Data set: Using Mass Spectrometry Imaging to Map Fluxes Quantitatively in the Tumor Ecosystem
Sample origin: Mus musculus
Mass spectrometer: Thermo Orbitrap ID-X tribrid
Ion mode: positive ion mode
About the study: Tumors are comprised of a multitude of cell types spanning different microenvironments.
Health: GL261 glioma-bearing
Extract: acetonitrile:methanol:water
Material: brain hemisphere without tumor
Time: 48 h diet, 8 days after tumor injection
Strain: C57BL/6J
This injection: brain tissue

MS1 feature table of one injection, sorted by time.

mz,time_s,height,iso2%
284.053,493,4.8e3,-
126.091,493,3.1e3,-
138.066,493,3.0e3,-
365.207,493,2.8e3,-
290.269,493,2.0e3,-
93.045,495,8.1e3,-
132.066,495,2.6e3,-
123.100,497,7.9e3,-
245.077,497,7.5e3,-
176.963,497,5.7e3,-
214.099,497,3.4e3,-
374.905,499,1.8e4,-
255.945,499,9.6e3,-
86.060,499,6.8e3,-
529.903,499,5.6e3,-
273.917,499,5.0e3,-
141.051,499,4.4e3,-
104.107,499,3.9e3,-
123.040,499,3.1e3,-
123.964,501,1.3e4,-
199.987,501,8.3e3,-
530.904,501,6.9e3,-
233.915,501,3.3e3,-
108.068,501,2.8e3,-
176.966,503,3.0e4,-
173.477,503,1.9e4,-
275.988,503,1.8e4,-
239.967,503,1.8e4,-
193.995,503,1.1e4,-
97.991,503,5.9e3,-
202.968,503,4.4e3,-
317.015,503,4.0e3,-
164.067,503,3.5e3,-
257.978,505,4.1e4,-
726.845,505,2.0e4,-
550.868,505,1.3e4,-
145.134,505,1.1e4,-
280.994,505,8.4e3,-
116.002,505,4.6e3,-
88.233,505,3.9e3,-
